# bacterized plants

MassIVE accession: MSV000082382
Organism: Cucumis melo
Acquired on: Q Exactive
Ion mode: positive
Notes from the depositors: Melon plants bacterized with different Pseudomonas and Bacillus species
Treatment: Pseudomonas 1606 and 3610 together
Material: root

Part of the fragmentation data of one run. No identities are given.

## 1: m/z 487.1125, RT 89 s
<peaks>
> 84.9598 9
> 98.9753 9
> 107.0492 100
> 116.9857 6
> 132.9808 4
> 134.9963 2
> 143.0019 4
> 150.9919 4
> 158.9967 5
> 160.9760 8
> 161.0125 4
> 163.0066 2
> 170.9964 11
> 174.9912 9
> 178.9865 4
> 181.0180 2
> 189.0078 7
> 193.0020 30
> 201.0074 9
> 205.0020 4
> 217.0022 5
> 219.0179 62
> 229.0020 2
> 237.0285 44
> 239.0223 8
> 247.0125 8
> 259.0140 2
> 265.0223 4
> 277.0230 54
> 295.0335 58
> 325.0605 4
> 383.0657 49
> 395.1016 5
> 441.1059 8
</peaks>

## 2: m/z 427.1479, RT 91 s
<peaks>
> 107.0492 100
> 108.0527 40
> 109.0554 12
> 129.0312 6
> 157.0474 65
> 158.0507 23
> 159.0519 23
> 185.0425 12
> 186.0456 5
> 187.0467 9
> 310.0971 2
> 311.0998 11
> 321.1043 10
> 427.1478 61
</peaks>

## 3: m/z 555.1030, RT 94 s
<peaks>
> 93.1186 5
> 107.0493 22
> 114.1242 5
> 172.9741 5
> 196.9740 23
> 200.9685 20
> 208.9725 6
> 214.9829 5
> 238.9845 5
> 240.9992 9
> 268.9944 10
> 288.9994 10
> 295.0341 6
> 295.1136 5
> 299.0054 18
> 325.9922 5
> 365.1345 7
> 405.0471 100
> 426.4728 6
> 451.0542 8
> 466.2617 5
</peaks>

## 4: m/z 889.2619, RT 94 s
<peaks>
> 77.9517 2
> 107.0491 22
> 170.9963 2
> 174.0106 2
> 174.9912 3
> 189.0077 3
> 193.0023 13
> 198.9908 2
> 201.0079 5
> 219.0178 18
> 237.0282 19
> 239.0222 3
> 277.0230 35
> 295.0341 34
> 383.0653 100
> 441.1087 9
> 459.0826 5
> 482.4947 2
> 487.1140 5
> 568.3358 2
> 590.1263 2
> 628.6078 2
</peaks>

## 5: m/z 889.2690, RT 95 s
<peaks>
> 107.0494 22
> 159.0246 3
> 166.9096 3
> 175.1089 3
> 193.0023 11
> 219.0177 30
> 237.0290 21
> 277.0231 36
> 295.0338 48
> 383.0653 100
> 383.2296 3
> 441.1078 16
> 459.0820 6
> 487.1140 12
> 650.7643 3
> 825.3117 3
> 825.4622 4
</peaks>

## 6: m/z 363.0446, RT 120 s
<peaks>
> 104.0545 2
> 180.0446 3
> 208.0403 19
> 226.0495 4
> 269.9659 3
> 328.9239 3
> 335.0482 24
> 353.0593 100
> 363.0440 36
</peaks>

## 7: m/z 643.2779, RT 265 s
<peaks>
> 86.8632 2
> 98.9754 3
> 171.0340 2
> 195.0336 4
> 197.0484 10
> 213.0435 30
> 214.0894 2
> 215.0591 17
> 223.0659 3
> 231.0551 4
> 239.0606 4
> 241.0755 10
> 251.0571 2
> 251.0973 2
> 283.0874 18
> 399.1839 4
> 415.1809 5
> 417.1584 3
> 431.1729 15
> 495.4043 2
> 519.2249 4
> 537.2550 3
> 583.2587 44
> 597.2745 100
> 601.2687 27
> 615.2849 42
</peaks>

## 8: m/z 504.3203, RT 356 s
<peaks>
> 249.0682 7
> 263.0469 25
> 305.1299 18
> 319.1096 44
> 361.1495 2
> 361.1935 52
> 375.1724 100
> 417.2560 26
> 431.2352 45
> 473.3209 15
> 487.2985 27
</peaks>

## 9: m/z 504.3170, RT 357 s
<peaks>
> 263.0467 21
> 319.1094 43
> 361.1930 3
> 375.1725 100
> 431.2350 46
> 487.2976 27
</peaks>

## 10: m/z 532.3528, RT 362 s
<peaks>
> 114.9267 2
> 263.0468 21
> 263.0833 11
> 276.8850 2
> 319.1092 44
> 319.1460 23
> 375.1718 100
> 375.2107 47
> 431.2263 34
> 487.2951 14
> 487.3362 15
> 497.8000 2
> 532.3513 18
</peaks>

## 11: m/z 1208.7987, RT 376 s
<peaks>
> 159.0807 12
> 163.1121 4
> 201.0910 66
> 215.1436 11
> 219.1747 22
> 257.1537 100
> 259.1692 14
> 783.4512 4
</peaks>

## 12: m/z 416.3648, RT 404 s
<peaks>
> 111.8825 2
> 122.0716 3
> 150.0676 40
> 151.0754 75
> 152.0830 7
> 177.0904 3
> 191.1068 27
> 325.9795 2
> 416.3648 100
</peaks>

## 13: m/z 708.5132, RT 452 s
<peaks>
> 134.9817 3
> 327.0777 15
> 383.1414 32
> 439.2036 60
> 495.2662 100
> 551.3289 45
> 607.3916 44
> 663.4543 30
</peaks>

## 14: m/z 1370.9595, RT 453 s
<peaks>
> 327.0783 8
> 383.1391 24
> 384.1430 10
> 439.1442 2
> 439.2032 53
> 440.2063 19
> 495.2662 100
> 496.2694 48
> 551.3289 42
> 552.3310 28
> 559.6844 2
> 607.3901 38
> 608.3937 34
> 663.4537 56
> 664.4578 53
> 709.5120 4
</peaks>

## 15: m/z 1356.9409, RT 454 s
<peaks>
> 151.0253 2
> 327.0769 4
> 383.1407 25
> 402.1489 2
> 439.2030 50
> 495.2660 100
> 551.3282 47
> 607.3931 39
> 663.4529 54
> 742.3442 2
> 1222.8051 3
</peaks>

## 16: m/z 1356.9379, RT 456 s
<peaks>
> 91.9146 4
> 99.1027 3
> 217.9582 3
> 327.0785 5
> 383.1413 19
> 435.7921 3
> 439.2030 47
> 495.2665 100
> 551.3302 52
> 607.3906 52
> 663.4538 65
> 990.1985 4
> 1181.0699 3
</peaks>

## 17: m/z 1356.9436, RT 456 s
<peaks>
> 91.9091 3
> 143.0390 3
> 167.9016 3
> 327.0783 4
> 383.1422 17
> 439.2021 43
> 443.0399 3
> 495.2657 100
> 514.3154 3
> 551.3298 40
> 607.3881 35
> 663.4546 59
</peaks>

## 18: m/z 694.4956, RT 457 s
<peaks>
> 327.0776 12
> 383.1405 27
> 439.2033 47
> 495.2660 100
> 551.3281 50
> 607.3914 51
> 663.4545 32
</peaks>

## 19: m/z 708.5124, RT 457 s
<peaks>
> 134.9818 3
> 327.0776 13
> 328.0814 8
> 383.1409 25
> 384.1443 25
> 439.2032 32
> 440.2065 45
> 495.2659 49
> 496.2694 100
> 551.3292 19
> 552.3321 60
> 597.4810 4
> 607.3926 10
> 608.3950 69
> 663.4594 3
> 664.4576 51
</peaks>
